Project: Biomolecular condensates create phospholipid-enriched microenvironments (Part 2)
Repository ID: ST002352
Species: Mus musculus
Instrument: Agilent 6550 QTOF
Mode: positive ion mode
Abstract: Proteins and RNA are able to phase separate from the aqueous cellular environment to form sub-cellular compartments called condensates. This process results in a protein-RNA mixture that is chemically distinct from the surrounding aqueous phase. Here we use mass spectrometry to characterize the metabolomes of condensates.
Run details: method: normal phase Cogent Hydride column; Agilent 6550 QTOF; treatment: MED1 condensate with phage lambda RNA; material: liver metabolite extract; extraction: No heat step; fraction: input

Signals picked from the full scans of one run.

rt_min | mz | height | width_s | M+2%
26.59 | 130.2 | 8.4e3 | 7 | -
26.59 | 220.1 | 7.5e3 | 4 | -
26.59 | 108.1 | 7.4e3 | 3 | -
26.59 | 99.1 | 7.3e3 | 6 | -
26.59 | 227.1 | 7.1e3 | 3 | -
26.59 | 152.1 | 7.0e3 | 4 | -
26.59 | 162.1 | 6.7e3 | 6 | -
26.59 | 195.2 | 6.1e3 | 6 | -
26.59 | 102.1 | 6.1e3 | 6 | -
26.59 | 196.1 | 6.0e3 | 7 | -
26.59 | 239.1 | 5.3e3 | 11 | -
26.59 | 252.2 | 5.2e3 | 7 | -
26.59 | 169.1 | 4.9e3 | 8 | -
26.59 | 291.1 | 4.6e3 | 5 | -
26.59 | 205.1 | 4.5e3 | 8 | -
26.59 | 191.1 | 4.4e3 | 16 | -
26.59 | 250.1 | 4.4e3 | 5 | -
26.59 | 141.0 | 4.4e3 | 6 | -
26.59 | 207.1 | 4.1e3 | 4 | -
26.59 | 152.1 | 4.0e3 | 4 | -
26.59 | 175.0 | 4.0e3 | 6 | -
26.59 | 234.1 | 3.6e3 | 8 | -
26.59 | 138.1 | 3.2e3 | 5 | -
26.59 | 141.1 | 3.2e3 | 9 | -
26.59 | 168.1 | 2.8e3 | 4 | -
26.59 | 164.1 | 2.8e3 | 4 | -
26.59 | 167.2 | 2.7e3 | 6 | -
26.59 | 250.2 | 2.7e3 | 5 | -
26.59 | 197.1 | 2.5e3 | 6 | -
26.59 | 182.2 | 2.3e3 | 5 | -
26.60 | 115.1 | 2.7e4 | 6 | -
26.60 | 88.1 | 2.3e4 | 6 | -
26.60 | 128.1 | 2.0e4 | 6 | -
26.60 | 110.1 | 1.9e4 | 6 | -
26.60 | 85.1 | 1.6e4 | 3 | -
26.60 | 126.1 | 1.4e4 | 7 | -
26.60 | 142.1 | 1.4e4 | 5 | -
26.60 | 100.1 | 1.3e4 | 10 | -
26.60 | 161.1 | 1.2e4 | 5 | -
26.60 | 123.1 | 1.1e4 | 5 | -
26.60 | 167.1 | 1.1e4 | 5 | -
26.60 | 116.1 | 1.1e4 | 4 | -
26.60 | 188.2 | 9.8e3 | 4 | -
26.60 | 157.1 | 7.9e3 | 8 | -
26.60 | 168.1 | 7.3e3 | 6 | -
26.60 | 95.1 | 7.0e3 | 3 | -
26.60 | 852.9 | 7.0e3 | 11 | -
26.60 | 421.9 | 6.7e3 | 14 | -
26.60 | 277.1 | 6.5e3 | 15 | -
26.60 | 166.1 | 5.9e3 | 5 | -
26.60 | 114.1 | 5.1e3 | 7 | -
26.60 | 181.1 | 5.0e3 | 5 | -
26.60 | 98.1 | 4.8e3 | 5 | -
26.60 | 164.1 | 4.7e3 | 4 | -
26.60 | 182.2 | 4.7e3 | 7 | -
26.60 | 217.1 | 4.4e3 | 15 | -
26.60 | 133.1 | 3.9e3 | 13 | -
26.60 | 151.1 | 3.6e3 | 11 | -
26.60 | 213.2 | 3.3e3 | 16 | -
26.60 | 196.2 | 2.4e3 | 5 | -
26.62 | 265.1 | 1.9e4 | 6 | -
26.62 | 246.2 | 1.7e4 | 9 | -
26.62 | 850.9 | 1.2e4 | 11 | -
26.62 | 189.2 | 1.1e4 | 5 | -
26.62 | 320.2 | 1.0e4 | 7 | -
26.62 | 164.1 | 8.4e3 | 9 | -
26.62 | 113.0 | 7.7e3 | 6 | -
26.62 | 812.9 | 7.4e3 | 12 | -
26.62 | 203.2 | 6.9e3 | 3 | -
26.62 | 177.1 | 5.6e3 | 11 | -
26.62 | 217.1 | 4.8e3 | 7 | -
26.62 | 287.2 | 4.4e3 | 15 | -
26.62 | 181.2 | 3.7e3 | 6 | -
26.62 | 814.9 | 3.3e3 | 11 | -
26.62 | 205.2 | 3.0e3 | 5 | -
26.62 | 239.2 | 3.0e3 | 14 | -
26.62 | 357.2 | 2.6e3 | 6 | -
26.62 | 270.2 | 1.7e3 | 5 | -
26.63 | 775.0 | 1.6e4 | 10 | -
26.63 | 461.4 | 9.8e3 | 31 | -
26.63 | 298.2 | 5.3e3 | 6 | -
26.63 | 834.9 | 4.7e3 | 12 | -
26.63 | 381.2 | 2.7e3 | 8 | -
26.63 | 327.3 | 2.2e3 | 5 | -
26.65 | 173.1 | 9.9e3 | 7 | -
26.65 | 739.0 | 6.1e3 | 11 | -
26.65 | 203.2 | 6.1e3 | 6 | -
26.65 | 777.0 | 6.0e3 | 10 | -
26.65 | 155.1 | 4.2e3 | 17 | -
26.65 | 357.3 | 3.9e3 | 8 | -
26.65 | 796.9 | 3.2e3 | 6 | -
26.65 | 1105.0 | 2.5e3 | 4 | -
26.65 | 367.1 | 2.1e3 | 6 | -
26.65 | 482.4 | 2.1e3 | 5 | -
26.67 | 384.0 | 1.2e4 | 20 | -
26.67 | 227.2 | 6.5e3 | 8 | -
26.67 | 146.2 | 4.6e3 | 6 | -
26.67 | 133.1 | 4.5e3 | 7 | -
26.67 | 301.2 | 3.8e3 | 7 | -
26.67 | 315.2 | 3.1e3 | 11 | -
26.67 | 383.3 | 3.1e3 | 12 | -
26.68 | 737.0 | 1.7e4 | 10 | -
26.68 | 105.1 | 1.6e4 | 7 | -
26.68 | 383.3 | 1.4e4 | 17 | -
26.68 | 153.1 | 1.2e4 | 8 | -
26.68 | 85.1 | 7.2e3 | 6 | -
26.68 | 759.0 | 6.4e3 | 9 | -
26.68 | 231.1 | 4.3e3 | 8 | -
26.68 | 363.2 | 3.4e3 | 13 | -
26.68 | 327.3 | 2.9e3 | 6 | -
26.68 | 359.3 | 2.5e3 | 5 | -
26.68 | 188.1 | 2.5e3 | 8 | -
26.68 | 421.3 | 2.3e3 | 5 | -
26.68 | 438.4 | 2.2e3 | 5 | -
26.68 | 341.3 | 2.2e3 | 5 | -
26.68 | 231.2 | 1.9e3 | 5 | -
26.70 | 192.1 | 9.3e3 | 13 | -
26.70 | 180.1 | 6.2e3 | 8 | -
26.70 | 103.1 | 5.4e3 | 11 | -
26.70 | 1067.1 | 4.9e3 | 7 | -
26.70 | 259.1 | 4.9e3 | 8 | -
26.70 | 191.1 | 4.8e3 | 11 | -
26.70 | 329.2 | 4.0e3 | 6 | -
26.70 | 348.1 | 3.6e3 | 9 | -
26.70 | 413.3 | 2.9e3 | 6 | -
26.72 | 699.1 | 2.7e4 | 13 | 28
26.72 | 119.1 | 1.6e4 | 34 | -
26.72 | 462.1 | 1.5e4 | 5 | -
26.72 | 449.3 | 1.4e4 | 19 | -
26.72 | 247.1 | 1.0e4 | 8 | -
26.72 | 129.1 | 8.8e3 | 11 | -
26.72 | 1029.1 | 8.5e3 | 10 | -
26.72 | 721.0 | 8.0e3 | 9 | -
26.72 | 433.2 | 7.2e3 | 4 | -
26.72 | 369.2 | 6.4e3 | 6 | -
26.72 | 429.4 | 4.7e3 | 7 | -
26.73 | 121.1 | 9.0e3 | 17 | -
26.73 | 421.3 | 3.9e3 | 8 | -
26.73 | 675.1 | 3.9e3 | 6 | -
26.73 | 201.1 | 3.8e3 | 7 | -
26.73 | 343.3 | 3.7e3 | 8 | -
26.73 | 201.1 | 3.6e3 | 8 | -
26.75 | 350.2 | 2.6e4 | 7 | -
26.75 | 991.1 | 1.6e4 | 14 | -
26.75 | 683.1 | 1.3e4 | 16 | -
26.75 | 1013.1 | 5.7e3 | 6 | -
26.78 | 199.2 | 6.7e3 | 9 | -
26.80 | 279.2 | 7.5e3 | 9 | -
26.80 | 1006.1 | 7.1e3 | 6 | -
26.87 | 347.0 | 1.1e4 | 21 | -
26.90 | 190.1 | 1.1e4 | 12 | -
26.90 | 269.2 | 1.1e4 | 14 | -
26.90 | 975.2 | 9.9e3 | 13 | -
26.92 | 204.1 | 1.2e4 | 16 | -
27.00 | 342.2 | 1.5e4 | 24 | -
27.03 | 222.1 | 2.4e4 | 97 | -
27.05 | 225.1 | 1.4e4 | 25 | -
27.06 | 233.1 | 1.5e4 | 22 | -
27.23 | 638.1 | 1.6e4 | 30 | -
27.26 | 149.0 | 1.8e4 | 33 | -
27.35 | 968.1 | 1.7e4 | 42 | -
27.36 | 239.1 | 1.8e4 | 48 | -
27.46 | 317.1 | 1.9e4 | 54 | -
27.54 | 317.1 | 3.0e4 | 58 | -
27.68 | 317.1 | 2.9e4 | 13 | -
27.74 | 638.1 | 1.8e4 | 31 | -
27.79 | 149.0 | 1.9e4 | 17 | -
27.88 | 317.1 | 2.9e4 | 8 | -
27.97 | 317.1 | 3.0e4 | 8 | -
28.40 | 638.1 | 1.9e4 | 17 | -
28.59 | 173.1 | 2.1e4 | 123 | -
